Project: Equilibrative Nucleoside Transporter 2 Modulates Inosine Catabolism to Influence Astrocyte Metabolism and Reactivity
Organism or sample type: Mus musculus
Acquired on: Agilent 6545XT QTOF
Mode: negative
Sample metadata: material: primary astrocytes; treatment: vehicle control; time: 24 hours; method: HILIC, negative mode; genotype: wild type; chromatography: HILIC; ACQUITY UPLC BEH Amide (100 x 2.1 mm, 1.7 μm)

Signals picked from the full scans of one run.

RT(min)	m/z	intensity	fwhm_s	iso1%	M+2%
3.60	845.8	1.1e3	17	-	-
3.60	552.9	1.1e3	20	-	-
3.60	1138.8	1.0e3	16	-	-
3.60	1136.8	1.0e3	16	-	-
3.60	1333.7	4.2e2	9	117	-
3.60	157.0	3.9e5	22	3	-
3.61	59.0	1.7e5	28	-	-
3.61	353.9	4.7e3	20	-	-
3.61	843.8	2.0e3	18	-	-
3.62	257.0	2.7e3	22	-	-
3.62	1237.7	4.1e2	15	-	-
3.63	454.9	1.3e3	20	-	-
3.65	630.9	1.0e4	2	9	27
3.65	728.9	7.7e3	2	-	-
3.65	826.9	4.4e3	2	-	-
3.65	730.9	2.5e3	2	-	-
3.65	534.9	2.1e3	2	-	-
3.65	1024.9	5.4e2	2	-	-
3.65	434.9	3.1e4	2	5	13
3.65	337.0	3.0e4	2	-	-
3.65	239.0	1.8e4	2	-	-
3.65	532.9	1.1e4	2	-	-
3.65	516.9	1.0e4	1	-	-
3.65	339.0	2.4e3	2	-	-
3.65	990.8	6.5e2	18	-	-
3.66	321.0	3.9e4	2	5	4
3.66	419.0	2.9e4	2	5	6
3.66	501.0	1.5e4	2	8	8
3.66	599.0	1.2e4	2	-	-
3.66	681.0	1.0e4	1	-	-
3.66	696.9	7.4e3	2	-	-
3.66	683.0	1.6e3	1	-	-
3.66	88.0	1.1e3	4	-	-
3.67	403.0	5.3e4	2	5	3
3.67	665.0	2.1e4	2	8	8
3.67	583.0	1.6e4	2	8	8
3.67	763.0	6.4e3	2	-	-
3.67	926.9	1.6e3	3	-	-
3.67	361.0	1.1e3	2	-	-
3.67	99.0	1.0e3	2	-	-
3.67	950.9	7.1e2	5	-	-
3.67	966.8	7.1e2	2	-	-
3.68	141.0	8.3e5	5	3	-
3.68	485.0	3.0e4	3	7	5
3.68	747.0	1.3e4	2	12	-
3.68	829.0	5.8e3	3	15	11
3.68	770.9	1.3e3	5	-	-
3.68	852.9	9.9e2	5	-	-
3.68	934.9	9.3e2	4	29	-
3.68	443.0	8.1e2	4	-	-
3.68	1008.9	7.9e2	4	-	-
3.68	868.9	7.1e2	2	-	-
3.68	97.0	5.6e2	6	-	-
3.69	223.0	8.7e4	5	3	1
3.69	649.0	5.0e4	4	8	4
3.69	567.0	3.6e4	4	8	4
3.69	345.0	3.3e3	3	-	-
3.69	911.0	2.3e3	4	26	-
3.69	993.0	1.5e3	4	27	-
3.69	525.0	1.0e3	3	-	-
3.69	127.0	7.4e2	7	-	-
3.69	1016.9	7.0e2	3	74	-
3.69	1075.0	6.2e2	3	-	-
3.69	1157.0	3.9e2	2	-	-
3.69	1099.0	3.8e2	3	-	-
3.70	305.0	2.0e5	4	4	1
3.70	731.0	3.1e4	3	10	5
3.70	813.0	1.2e4	3	12	6
3.70	1026.0	3.8e2	2	-	-
3.70	387.0	2.6e5	4	5	1
3.70	469.0	1.2e5	3	6	1
3.70	551.0	9.4e4	3	7	-
3.70	633.0	8.4e4	3	8	2
3.70	715.0	5.0e4	3	10	2
3.70	797.0	1.4e4	3	14	3
3.70	895.0	4.3e3	3	19	-
3.70	879.0	4.2e3	3	18	-
3.70	977.0	2.5e3	3	23	-
3.70	961.0	2.0e3	3	-	-
3.70	821.0	1.2e3	3	-	-
3.70	1059.0	1.2e3	3	-	-
3.70	1001.0	1.0e3	3	-	-
3.70	903.0	9.7e2	3	-	-
3.70	1141.0	5.5e2	2	-	-
3.70	1010.0	4.9e2	2	-	-
3.70	1083.0	4.7e2	2	-	-
3.71	575.0	2.8e3	3	11	-
3.71	657.0	2.2e3	3	-	-
3.71	837.0	1.8e3	4	-	-
3.71	739.0	1.7e3	3	-	-
3.71	919.0	1.2e3	4	29	-
3.71	985.0	1.1e3	3	-	-
3.71	1067.0	5.3e2	2	-	-
3.71	591.0	4.6e2	3	-	-
3.72	411.0	3.6e3	5	-	-
3.72	493.0	2.1e3	4	-	-
3.72	263.0	2.0e3	4	-	-
3.72	673.0	1.8e3	5	-	-
3.72	755.0	1.7e3	4	20	-
3.72	427.0	1.6e3	4	-	-
3.72	509.0	1.4e3	4	-	-
3.73	345.0	4.6e3	2	-	-
3.73	329.0	2.8e3	6	-	-
3.73	591.0	2.4e3	5	-	-
3.73	509.0	1.3e3	6	-	-
3.73	525.0	1.1e3	2	-	-
3.73	607.0	4.7e2	4	-	-
3.74	181.0	1.3e3	5	-	-
3.74	443.0	8.6e2	2	-	-
3.74	704.9	5.3e2	2	-	-
3.75	99.0	2.1e3	7	-	-
3.75	247.0	1.6e3	5	-	-
3.75	427.0	1.3e3	4	-	-
3.75	606.9	1.3e3	3	-	-
3.75	622.9	7.5e2	3	-	-
3.75	541.0	5.5e2	2	-	-
3.75	599.0	3.9e2	2	-	-
3.75	337.0	3.8e2	2	-	-
3.75	376.9	5.3e2	9	-	-
3.76	157.0	4.8e3	7	-	-
3.76	217.0	4.3e2	27	-	-
3.76	159.0	3.5e2	4	-	-
3.77	540.9	5.0e2	4	-	-
3.77	279.0	4.2e2	2	-	-
3.78	119.0	6.2e3	3	6	-
3.78	564.9	3.5e2	2	-	-
3.79	221.0	7.3e2	2	-	-
3.79	278.9	5.4e2	12	-	-
3.81	115.0	3.9e2	9	-	-
3.85	61.0	5.1e2	28	-	-
3.85	117.0	3.7e2	4	-	-
3.95	536.1	5.0e2	4	-	-
3.96	183.0	5.0e2	6	-	-
3.99	83.0	2.6e3	26	-	-
3.99	220.9	4.7e2	30	-	-
4.00	145.1	3.9e3	7	-	-
4.01	85.0	1.0e3	21	-	-
4.01	198.0	8.4e2	6	-	-
4.01	127.1	6.3e2	7	-	-
4.05	104.0	1.6e3	6	-	-
4.05	87.0	4.6e2	8	-	-
4.06	74.0	7.7e2	8	-	-
4.09	99.0	3.4e2	3	-	-
4.10	317.1	3.7e2	6	-	-
4.11	242.1	5.8e3	6	9	-
4.12	79.0	8.6e2	7	-	-
4.12	171.0	5.1e2	5	-	-
4.13	316.1	3.7e3	6	-	-
4.14	99.0	4.2e2	6	-	-
4.22	129.0	1.2e3	5	-	-
4.23	85.0	1.6e4	5	4	12
4.24	131.0	6.2e2	5	-	-
4.26	214.0	3.6e3	6	-	-
4.26	140.0	5.1e2	6	-	-
4.27	114.0	5.1e2	4	-	-
4.28	536.1	1.6e3	4	26	-
4.29	100.9	9.2e3	97	-	-
4.29	217.0	3.8e2	15	-	-
4.30	98.9	3.6e4	97	-	-
4.34	71.0	4.5e2	3	-	-
4.35	99.0	7.2e2	12	-	-
4.35	117.0	3.6e2	4	-	-
4.36	179.1	4.4e4	5	4	1
4.36	161.0	2.9e3	5	-	-
4.36	87.0	2.4e3	5	-	-
4.36	125.0	6.4e2	6	-	-
4.36	101.0	3.5e2	5	-	-
4.37	359.1	7.2e2	5	-	-
4.38	239.1	5.8e2	7	-	-
4.45	288.1	3.5e2	3	-	-
4.46	154.9	4.4e2	31	-	-
4.47	117.0	7.4e2	4	-	-
4.48	73.0	3.4e3	4	-	-
4.49	146.0	6.5e2	16	-	-
4.49	101.0	5.3e2	3	-	-
4.49	146.0	2.7e3	2	-	-
4.49	130.1	2.0e3	4	-	-
4.50	421.1	1.1e4	3	12	7
4.50	174.0	2.4e3	3	-	-
4.50	88.0	2.4e3	4	-	-
4.50	306.1	2.2e3	4	-	-
4.50	147.0	7.3e2	5	-	-
4.50	115.0	5.5e2	4	-	-
4.50	71.0	4.3e2	2	-	-
4.51	419.1	8.5e2	4	-	-
4.51	459.0	5.2e2	3	-	-
4.52	85.0	5.8e2	6	-	-
4.54	102.1	1.4e4	4	4	-
4.54	128.0	2.6e3	4	-	-
4.54	146.0	1.2e4	4	5	-
4.54	184.0	9.3e2	5	-	-
4.54	168.0	8.1e2	5	-	-
4.62	307.1	5.3e2	5	-	-
4.64	132.0	6.5e3	3	-	-
4.64	154.0	4.8e2	3	-	-
4.65	88.0	7.3e3	4	-	-
4.65	170.0	4.7e2	3	-	-
4.68	71.0	2.3e3	5	-	-
4.68	225.1	2.0e3	6	-	-
4.69	133.0	3.3e3	4	-	-
4.69	115.0	2.7e3	5	-	-
4.69	73.0	1.4e3	6	-	-
4.69	89.0	7.8e2	6	-	-
4.70	160.1	5.3e2	3	-	-
4.86	386.0	8.6e2	3	-	-
4.87	79.0	2.2e3	4	-	-
4.87	81.0	1.4e3	4	-	-
4.87	434.1	4.8e2	4	-	-
4.99	141.0	9.7e2	24	-	-
5.01	95.0	1.1e3	62	-	-
5.03	346.1	2.2e3	3	-	-
5.06	62.0	3.6e2	8	-	-
5.12	662.1	1.1e3	3	-	-
5.13	77.0	1.0e3	13	-	-
5.13	644.0	6.4e2	3	-	-
5.13	540.1	6.3e2	3	-	-
5.13	165.0	5.2e2	9	-	-
5.13	628.1	4.2e2	2	-	-
5.13	606.1	8.4e3	3	11	-
5.14	97.0	5.7e3	3	-	-
5.14	146.0	3.9e3	3	-	-
5.14	190.0	1.1e3	4	-	-
5.14	80.0	8.4e2	2	-	-
5.14	99.9	4.2e2	6	-	-
5.15	121.0	2.1e3	10	-	-
5.15	333.1	1.0e3	4	-	-
5.15	116.9	9.5e2	12	-	-
5.15	176.9	6.4e2	4	-	-
5.17	136.9	3.9e2	27	-	-
5.22	77.0	4.2e3	71	-	-
5.23	487.1	5.8e2	3	-	-
5.23	173.0	1.9e3	7	-	-
5.23	154.9	1.5e3	7	-	-
5.23	197.0	6.2e2	16	-	-
5.23	157.0	3.8e2	5	-	-
5.24	119.0	2.1e3	72	-	-
5.24	428.0	3.4e2	2	-	-
5.27	146.0	4.3e3	6	10	-
5.28	79.0	4.0e4	3	-	-
5.28	121.0	2.2e3	10	-	-
5.28	210.0	2.1e3	2	-	-
5.28	323.0	1.0e3	3	-	-
5.28	97.0	7.3e2	3	-	-
5.28	248.0	7.2e2	3	-	-
5.28	232.0	6.8e2	3	-	-
5.29	524.1	1.4e3	2	-	-
5.29	190.0	1.3e3	6	-	-
5.30	62.0	4.9e2	15	-	-
5.32	85.0	3.0e3	3	-	-
5.32	129.0	5.0e2	3	-	-
5.33	136.9	4.6e2	5	-	-
5.33	173.0	1.7e3	6	-	-
5.34	445.1	1.5e3	3	-	-
5.36	347.0	6.2e3	3	10	-
5.37	565.0	1.6e3	5	-	-
5.37	141.0	6.8e2	6	-	-
5.37	385.0	4.2e2	2	-	-
5.39	194.9	1.4e3	3	-	-
5.40	154.0	3.5e2	4	-	-
5.43	196.9	1.2e3	3	-	-
5.44	99.0	7.1e2	7	-	-
5.44	330.9	6.8e2	6	-	-
5.45	292.9	4.4e3	7	-	-
5.45	156.9	9.5e2	4	-	-
5.45	199.0	6.6e2	5	-	-
5.45	428.9	6.5e2	6	-	-
5.45	488.9	6.0e2	3	-	-
5.45	260.9	5.7e2	4	-	-
5.45	296.9	5.5e2	4	-	-
5.45	158.9	4.8e2	6	-	-
5.45	412.9	4.8e2	7	-	-
5.45	314.9	4.6e2	5	-	-
5.45	512.8	4.5e2	3	-	-
5.45	234.9	4.3e2	6	-	-
5.45	338.9	3.5e2	3	-	-
5.46	79.0	4.2e5	8	-	-
5.46	97.0	1.5e5	5	-	-
5.46	194.9	1.7e4	6	-	-
5.46	176.9	8.5e3	5	-	-
5.46	236.9	3.6e3	4	-	-
5.46	278.9	3.3e3	4	-	-
5.46	81.0	1.4e3	8	-	-
5.46	414.8	1.3e3	4	-	-
5.46	254.9	1.2e3	4	-	-
5.46	390.9	1.2e3	5	-	-
5.46	174.9	1.1e3	5	-	-
5.46	334.9	9.4e2	4	-	-
5.46	232.9	8.8e2	8	-	-
5.46	198.9	4.2e2	11	-	-
5.46	181.0	3.7e2	3	-	-
5.47	63.0	2.3e3	9	-	-
5.48	216.9	8.0e2	10	-	-
5.48	354.1	1.6e3	3	-	-
5.48	524.0	4.3e2	2	-	-
5.49	426.0	9.7e3	3	10	-
5.50	178.9	2.1e3	10	-	-
5.53	322.0	5.4e2	2	-	-
5.55	140.0	3.0e3	5	-	-
5.58	167.0	3.7e3	3	-	-
5.58	185.0	1.3e3	3	-	-
5.63	338.1	1.3e3	3	-	-
5.63	101.0	5.5e2	4	-	-
5.64	73.0	6.4e2	3	-	-
5.69	81.0	1.1e3	4	-	-
5.70	153.0	5.0e2	2	-	-
5.71	337.0	6.1e2	13	-	-
5.72	87.0	7.1e3	15	-	-
5.72	194.9	1.2e3	3	-	-
5.72	363.1	7.3e2	3	-	-
5.72	340.6	4.1e2	2	-	-
5.73	191.0	8.3e3	16	8	-
5.73	726.2	3.6e3	3	24	11
5.73	362.6	2.4e3	3	28	-
5.73	129.0	1.4e3	14	-	-
5.73	147.0	1.1e3	14	-	-
5.73	403.0	4.5e2	2	-	-
5.73	111.0	6.0e3	14	7	-
5.73	85.0	4.3e3	15	-	-
5.73	242.1	5.2e2	6	-	-
5.74	168.0	2.7e3	6	-	-
5.76	194.9	9.5e2	5	-	-
5.78	295.0	2.2e3	13	-	-
5.79	294.0	4.7e2	16	-	-
5.80	610.1	1.1e3	3	-	-
5.82	174.9	1.5e3	14	-	-
5.83	234.9	5.9e2	10	-	-
5.83	234.0	3.6e2	6	-	-
5.85	78.0	3.6e2	13	-	-
5.86	435.1	5.2e2	7	-	-
5.86	154.9	4.3e2	16	-	-
5.89	592.1	1.8e3	3	-	-
5.91	506.0	5.3e4	4	6	1
5.91	528.0	1.0e3	5	-	-
5.91	543.9	8.9e2	5	-	-
5.91	426.0	8.6e2	4	-	-
5.91	588.0	3.6e2	3	-	-
5.92	158.9	4.3e2	2	-	-
5.93	579.0	2.1e4	2	9	3
5.96	172.1	5.0e2	2	-	-
5.97	216.1	1.4e3	4	-	-
5.97	196.1	6.0e2	3	-	-
5.97	424.0	6.0e2	2	-	-
5.98	320.1	1.7e4	3	8	-
5.98	302.1	1.2e4	3	10	-
5.98	240.1	4.3e3	3	11	-
5.98	110.0	3.1e3	3	-	-
5.98	284.0	4.6e2	2	-	-
5.98	128.0	4.5e2	3	-	-
5.99	97.0	3.2e3	12	-	-
6.03	173.1	3.7e2	4	-	-
6.08	442.0	7.0e2	5	-	-
6.08	436.1	8.6e2	3	-	-
6.10	77.0	1.0e3	346	-	-
6.10	141.0	5.3e2	13	-	-
6.12	136.9	3.6e2	5	-	-
6.13	99.9	3.5e2	13	-	-
6.13	173.0	1.2e3	11	-	-
6.13	176.9	1.1e3	14	-	-
6.15	194.9	1.7e3	15	20	-
6.17	234.0	4.5e2	17	-	-
6.18	79.0	8.6e3	11	-	-
6.18	97.0	2.3e3	4	-	-
6.18	483.0	1.9e3	4	-	-
6.18	164.0	4.4e2	15	-	-
6.22	742.1	4.1e2	2	-	-
6.23	306.1	8.8e2	4	-	-
6.23	649.1	6.7e2	4	-	-
6.23	304.1	4.2e2	3	-	-
6.23	611.1	3.1e4	4	14	6
6.23	305.1	2.1e3	4	-	-
6.23	633.1	8.7e2	4	-	-
6.23	667.1	6.8e2	3	-	-
6.23	305.6	6.2e2	4	-	-
6.24	272.1	8.1e2	4	-	-
6.34	197.0	6.5e2	11	-	-
6.35	145.1	1.1e3	7	-	-
6.36	482.0	6.2e2	4	-	-
6.40	535.1	6.0e2	3	-	-
6.48	79.0	4.4e3	4	-	-
6.48	272.9	3.8e2	14	-	-
6.49	164.0	3.7e2	24	-	-
6.50	522.0	1.3e3	6	-	-
6.54	295.0	4.8e2	22	-	-
6.58	417.1	3.7e2	3	-	-
6.65	197.0	8.7e2	22	-	-
6.72	78.0	5.0e2	50	-	-
6.74	116.9	1.3e3	81	-	-
6.77	295.0	3.6e2	7	-	-
6.78	79.0	2.7e3	6	-	-
6.87	79.0	2.4e3	4	-	-
6.89	197.0	9.6e2	10	-	-
6.96	165.0	7.0e2	206	-	-
6.97	80.9	3.8e2	5	-	-
7.02	62.0	6.4e2	42	-	-
7.02	85.0	5.4e2	5	-	-
7.05	197.0	9.3e2	5	-	-
7.05	99.9	4.7e2	78	-	-
7.06	79.0	2.0e3	6	-	-
7.10	197.0	8.8e2	2	-	-
7.10	85.0	6.4e2	5	-	-
